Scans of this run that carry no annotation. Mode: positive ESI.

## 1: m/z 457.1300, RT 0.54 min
++++ > 50 %	457.1302
+++ 20–50 %	84.0809
++ 5–20 %	61.9022, 70.0653, 400.3709

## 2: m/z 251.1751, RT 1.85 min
++++ > 50 %	251.1754
++ 5–20 %	151.1227, 232.9282
+ ≤ 5 %	84.9599, 121.8330, 164.8549, 193.8700

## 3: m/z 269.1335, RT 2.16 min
++++ > 50 %	269.1320
++ 5–20 %	70.0655, 84.0812, 118.0296, 137.1078, 152.0709, 224.2350, 244.1230
+ ≤ 5 %	59.9888

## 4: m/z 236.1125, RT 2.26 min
++++ > 50 %	51.9056, 108.1107

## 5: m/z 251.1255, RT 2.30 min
++++ > 50 %	251.1249
+++ 20–50 %	84.0809, 151.1231, 232.9289
++ 5–20 %	52.8997, 70.0656, 205.9571

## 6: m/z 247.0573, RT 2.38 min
++++ > 50 %	247.0578
++ 5–20 %	124.0868, 148.1121
+ ≤ 5 %	67.0285, 68.9064, 70.0656, 83.9552, 84.0809, 144.0861, 220.0273

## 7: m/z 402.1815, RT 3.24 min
++++ > 50 %	202.0838
+++ 20–50 %	325.1514
++ 5–20 %	84.0810, 123.0537, 146.0583, 175.1817, 241.9723, 402.1835

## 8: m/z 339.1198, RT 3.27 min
++++ > 50 %	339.1199
++ 5–20 %	75.0267
+ ≤ 5 %	84.0811, 87.9747, 127.8640, 262.1240

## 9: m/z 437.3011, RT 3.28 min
++++ > 50 %	84.0810, 308.2242, 437.3008
+++ 20–50 %	78.8740, 111.9945, 201.9408, 268.1219, 357.1715, 359.3780, 419.6656

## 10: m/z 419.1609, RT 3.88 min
++++ > 50 %	419.1599
++ 5–20 %	51.0180, 63.9617, 93.0696, 95.0858, 121.1013, 129.1197, 133.1011, 145.0856, 167.9575

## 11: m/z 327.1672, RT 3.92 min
++++ > 50 %	202.0838, 327.1678
++ 5–20 %	309.2574
+ ≤ 5 %	93.0697, 123.1168, 147.0652, 152.0703, 157.1002, 164.8907, 229.1597

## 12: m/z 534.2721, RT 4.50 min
++++ > 50 %	447.2409, 465.2515
+++ 20–50 %	429.2290
++ 5–20 %	144.1018, 160.0347, 411.2211, 466.2569, 511.2575
+ ≤ 5 %	94.9072, 115.9047, 135.0759, 201.0104, 314.8597, 347.6878

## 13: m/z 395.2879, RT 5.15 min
++++ > 50 %	395.2886
+++ 20–50 %	337.2056, 355.2160
++ 5–20 %	92.9802, 225.8581

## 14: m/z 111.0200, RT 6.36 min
++++ > 50 %	88.0043, 97.0096
+++ 20–50 %	87.0041
++ 5–20 %	89.0020, 98.0076

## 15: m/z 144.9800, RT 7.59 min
++++ > 50 %	121.9660
++ 5–20 %	62.9294, 103.9554, 144.9820

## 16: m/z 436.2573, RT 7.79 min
++++ > 50 %	287.1978, 436.2585
++ 5–20 %	54.9798, 90.9766, 97.1180, 101.9271, 168.1182, 222.8106, 288.2014

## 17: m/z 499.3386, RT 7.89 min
++++ > 50 %	499.3386
+++ 20–50 %	90.9765
++ 5–20 %	150.9264, 158.9645, 162.9422, 226.9513
+ ≤ 5 %	52.9855, 64.9779, 101.0214, 226.8719

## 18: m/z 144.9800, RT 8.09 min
++++ > 50 %	121.9661
++ 5–20 %	62.9295, 103.9556, 144.9821

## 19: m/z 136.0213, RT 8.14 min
++++ > 50 %	136.0215
++ 5–20 %	93.0700, 107.0857
+ ≤ 5 %	79.0546, 91.0544, 109.0761, 121.1032, 130.0545

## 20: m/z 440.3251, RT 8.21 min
++++ > 50 %	440.3263
++ 5–20 %	158.0341
+ ≤ 5 %	84.1066, 90.9769, 96.1225, 106.8657, 145.0244, 165.0204, 244.1888, 281.0529, 305.2803, 344.8654

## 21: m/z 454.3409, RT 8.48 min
++++ > 50 %	454.3416
++ 5–20 %	172.0496, 305.2813
+ ≤ 5 %	53.0373, 117.0770, 212.1463, 240.0385

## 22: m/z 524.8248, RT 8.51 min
++++ > 50 %	184.8890, 252.8762
+++ 20–50 %	320.8636
++ 5–20 %	51.0687, 70.9815, 131.9774, 139.0126, 162.1095

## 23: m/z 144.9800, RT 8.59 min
++++ > 50 %	121.9661
++ 5–20 %	62.9294, 103.9555, 144.9820

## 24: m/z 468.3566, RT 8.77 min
++++ > 50 %	468.3572
++ 5–20 %	186.0650
+ ≤ 5 %	69.9480, 90.9772, 184.8895, 305.2796

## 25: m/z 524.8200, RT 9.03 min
++++ > 50 %	184.8887, 252.8756
+++ 20–50 %	320.8643
++ 5–20 %	254.9641
+ ≤ 5 %	68.0640, 153.8439, 287.0878

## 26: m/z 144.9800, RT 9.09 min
++++ > 50 %	121.9661
++ 5–20 %	62.9294, 103.9555, 144.9820

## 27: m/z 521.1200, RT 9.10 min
++++ > 50 %	223.0641, 225.0430, 299.0614
++ 5–20 %	90.9766, 91.0576, 149.0448, 167.0554, 227.0225, 281.0508, 283.0318, 300.0608
+ ≤ 5 %	80.9482, 207.0830, 370.8047

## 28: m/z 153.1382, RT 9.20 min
++++ > 50 %	153.1386
++ 5–20 %	88.0041, 89.0019, 98.0072, 100.0139
+ ≤ 5 %	80.0022, 97.0092, 101.0114, 109.0186, 112.0180, 133.9750

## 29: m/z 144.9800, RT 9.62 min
++++ > 50 %	121.9661
+++ 20–50 %	62.9295
++ 5–20 %	103.9556, 144.9821

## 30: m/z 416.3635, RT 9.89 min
++++ > 50 %	151.0754, 416.3649
+++ 20–50 %	150.0675, 191.1069
++ 5–20 %	152.0814, 177.0910
+ ≤ 5 %	57.0707, 192.1103, 273.7011

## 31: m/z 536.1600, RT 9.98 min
++++ > 50 %	299.0611
+++ 20–50 %	91.0574, 149.0448, 167.0554
++ 5–20 %	73.0471, 225.0439, 239.0947, 281.0503, 283.0298, 300.0615, 344.9770, 359.0289, 415.0365
+ ≤ 5 %	223.0639

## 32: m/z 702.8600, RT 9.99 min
++++ > 50 %	90.9767, 226.9514
+++ 20–50 %	158.9642
++ 5–20 %	59.0494, 164.0806, 201.8126, 362.9252, 476.3906
+ ≤ 5 %	59.0601, 99.0763, 348.1630

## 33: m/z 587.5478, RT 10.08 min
++++ > 50 %	587.5483
+++ 20–50 %	59.0496
+ ≤ 5 %	59.0577, 123.1390, 140.0101

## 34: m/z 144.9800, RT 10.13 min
++++ > 50 %	121.9660
++ 5–20 %	62.9294, 103.9555, 144.9821

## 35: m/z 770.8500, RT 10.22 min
++++ > 50 %	90.9766, 226.9513
+++ 20–50 %	158.9637
++ 5–20 %	87.0110, 94.0361, 206.1566, 254.8482, 362.9250, 574.1360, 669.6353

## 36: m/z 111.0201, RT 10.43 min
++++ > 50 %	64.9004, 69.0451, 82.0058, 88.0044

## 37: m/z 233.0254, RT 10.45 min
++++ > 50 %	87.9767, 104.0081
+++ 20–50 %	147.0140
++ 5–20 %	105.0037, 227.9289

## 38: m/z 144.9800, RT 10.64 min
++++ > 50 %	121.9661
++ 5–20 %	62.9294, 103.9555, 144.9820

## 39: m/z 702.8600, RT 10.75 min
++++ > 50 %	90.9766, 158.9640, 226.9518
++ 5–20 %	59.0495, 201.1078, 321.9638, 334.9287, 338.8652, 362.9264, 447.0925, 481.9006, 518.4357, 617.7955
+ ≤ 5 %	63.0065

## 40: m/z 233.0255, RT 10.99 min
++++ > 50 %	104.0083
+++ 20–50 %	87.9772, 147.0141
++ 5–20 %	77.0921, 90.9947, 105.0034, 165.1526, 165.9481

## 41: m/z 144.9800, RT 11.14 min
++++ > 50 %	121.9661
++ 5–20 %	62.9294, 103.9555, 144.9821

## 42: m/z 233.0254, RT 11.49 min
++++ > 50 %	87.9771, 104.0083
++ 5–20 %	84.8873, 90.0801, 105.0033, 147.0139, 153.0483

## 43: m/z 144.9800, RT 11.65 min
++++ > 50 %	121.9661
++ 5–20 %	62.9295, 103.9555, 144.9821

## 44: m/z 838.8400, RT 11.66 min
++++ > 50 %	158.9640, 226.9515
+++ 20–50 %	90.9769
++ 5–20 %	294.9369, 362.9252, 376.2878, 527.9586, 605.3413
+ ≤ 5 %	52.0176, 68.9811

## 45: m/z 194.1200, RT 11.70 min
++++ > 50 %	135.0439, 194.1174
+++ 20–50 %	58.0655
+ ≤ 5 %	117.9025, 139.0464

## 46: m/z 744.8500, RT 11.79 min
++++ > 50 %	64.9777, 200.9521
+++ 20–50 %	336.9264
++ 5–20 %	90.9767, 158.9644
+ ≤ 5 %	226.9516, 404.9143

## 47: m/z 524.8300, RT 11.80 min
++++ > 50 %	184.8889, 252.8763
+++ 20–50 %	320.8635
+ ≤ 5 %	90.9769, 185.8900

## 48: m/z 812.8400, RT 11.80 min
++++ > 50 %	64.9778, 200.9521
+++ 20–50 %	336.9268
++ 5–20 %	90.9765, 226.9506
+ ≤ 5 %	68.9829, 78.0823, 404.9147, 431.4143, 700.9459, 715.9213

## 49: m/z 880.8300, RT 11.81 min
++++ > 50 %	200.9517
+++ 20–50 %	64.9777
++ 5–20 %	73.0367, 90.9767, 139.1317, 145.0819, 158.9645, 182.0700, 226.9512, 336.9276, 610.5586

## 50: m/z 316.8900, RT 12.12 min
++++ > 50 %	226.8938, 252.8717
+++ 20–50 %	84.9597, 208.8830, 248.9005, 275.8883
++ 5–20 %	147.9592, 197.8905, 220.9062, 224.9007, 252.8945, 253.8800, 276.8965, 293.8981

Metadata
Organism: Rattus norvegicus
Instrument: Q Exactive
Preparation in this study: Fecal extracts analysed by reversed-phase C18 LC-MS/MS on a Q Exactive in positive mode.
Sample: material: feces; treatment: prebiotic diet
Study: ONR Primary - Rat - fecal
Keywords: ONR, Stool, metabolomics, sleep, GNPS
